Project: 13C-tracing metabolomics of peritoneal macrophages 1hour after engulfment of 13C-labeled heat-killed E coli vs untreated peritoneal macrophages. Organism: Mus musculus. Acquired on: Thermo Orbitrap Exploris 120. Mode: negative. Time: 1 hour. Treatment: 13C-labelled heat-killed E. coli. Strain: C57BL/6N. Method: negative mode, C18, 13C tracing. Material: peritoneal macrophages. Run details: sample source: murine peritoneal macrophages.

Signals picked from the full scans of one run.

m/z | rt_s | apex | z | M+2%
235.112 | 212 | 1.0e5 | - | -
369.301 | 212 | 2.1e5 | - | -
353.137 | 212 | 1.2e5 | - | -
97.328 | 213 | 1.1e5 | - | -
134.047 | 213 | 9.6e4 | - | -
118.915 | 214 | 4.5e5 | - | -
409.163 | 214 | 1.4e5 | - | -
178.067 | 214 | 1.2e5 | - | -
118.921 | 214 | 3.9e5 | - | -
218.852 | 214 | 2.3e5 | - | -
202.970 | 214 | 1.7e5 | - | -
335.127 | 214 | 1.0e5 | - | -
551.363 | 214 | 1.0e5 | - | -
444.245 | 214 | 9.6e4 | - | -
137.987 | 214 | 9.5e4 | - | -
343.177 | 214 | 9.1e4 | - | -
107.923 | 214 | 2.1e5 | - | -
317.161 | 214 | 1.2e5 | - | -
393.169 | 214 | 1.0e5 | - | -
752.556 | 214 | 1.0e5 | - | -
126.965 | 214 | 9.9e5 | - | -
217.854 | 214 | 9.2e5 | - | -
389.326 | 214 | 2.7e5 | - | -
367.269 | 214 | 2.3e5 | - | -
344.175 | 214 | 1.7e5 | - | -
468.290 | 214 | 1.1e5 | - | -
766.515 | 214 | 1.0e5 | - | -
135.042 | 214 | 9.9e4 | - | -
112.988 | 214 | 9.2e4 | - | -
214.859 | 215 | 4.4e5 | - | -
569.329 | 215 | 4.2e5 | - | -
680.549 | 215 | 4.0e5 | - | -
156.866 | 215 | 1.5e5 | - | -
755.527 | 215 | 1.5e5 | - | -
194.906 | 215 | 1.2e5 | - | -
130.957 | 215 | 1.2e5 | - | -
389.285 | 215 | 1.2e5 | - | -
804.576 | 215 | 1.0e5 | - | -
103.004 | 215 | 1.0e5 | - | -
173.118 | 215 | 1.0e5 | - | -
747.566 | 215 | 9.7e4 | - | -
846.622 | 215 | 9.6e4 | - | -
159.939 | 215 | 9.7e5 | - | -
102.923 | 215 | 2.0e5 | - | -
367.270 | 215 | 1.8e5 | - | -
249.078 | 215 | 9.0e4 | - | -
78.919 | 216 | 9.0e5 | - | -
119.926 | 216 | 7.8e5 | - | -
83.025 | 216 | 7.0e5 | - | -
681.553 | 216 | 1.1e5 | - | -
80.917 | 216 | 9.0e5 | - | -
137.892 | 216 | 4.0e5 | - | -
389.293 | 216 | 2.8e5 | - | -
293.080 | 216 | 1.2e5 | - | -
345.168 | 216 | 1.1e5 | - | -
171.048 | 216 | 1.0e5 | - | -
161.937 | 216 | 9.3e4 | - | -
455.205 | 216 | 9.0e4 | - | -
885.549 | 216 | 1.0e5 | - | -
307.096 | 216 | 9.2e4 | - | -
138.890 | 217 | 9.8e4 | - | -
197.082 | 217 | 9.5e4 | - | -
235.112 | 217 | 9.3e4 | - | -
99.926 | 217 | 5.0e5 | - | -
401.141 | 217 | 1.3e5 | - | -
178.067 | 217 | 1.1e5 | - | -
112.999 | 217 | 9.5e4 | - | -
418.344 | 218 | 1.2e5 | - | -
97.328 | 218 | 1.0e5 | - | -
796.546 | 218 | 1.1e5 | - | -
276.058 | 218 | 1.0e5 | - | -
213.186 | 218 | 1.0e5 | - | -
369.268 | 218 | 9.2e4 | - | -
419.152 | 218 | 4.0e5 | - | -
421.148 | 218 | 2.0e5 | - | -
306.197 | 218 | 1.2e5 | - | -
137.987 | 218 | 9.4e4 | - | -
161.914 | 219 | 4.9e5 | - | -
201.957 | 219 | 4.2e5 | - | -
389.326 | 219 | 2.5e5 | - | -
342.173 | 219 | 2.1e5 | - | -
571.325 | 219 | 2.0e5 | - | -
242.176 | 219 | 1.0e5 | - | -
752.555 | 219 | 1.0e5 | - | -
183.103 | 219 | 9.0e4 | - | -
87.009 | 219 | 8.9e5 | - | -
99.926 | 219 | 6.1e5 | - | -
160.937 | 219 | 4.0e5 | - | -
654.462 | 219 | 3.3e5 | - | -
759.509 | 219 | 1.6e5 | - | -
523.377 | 219 | 1.5e5 | - | -
347.094 | 219 | 1.4e5 | - | -
704.614 | 219 | 1.3e5 | - | -
97.328 | 219 | 1.2e5 | - | -
156.945 | 219 | 5.9e5 | - | -
277.051 | 219 | 4.4e5 | - | -
257.176 | 219 | 9.6e4 | - | -
80.917 | 219 | 8.1e5 | - | -
222.125 | 219 | 1.9e5 | - | -
407.266 | 219 | 1.2e5 | - | -
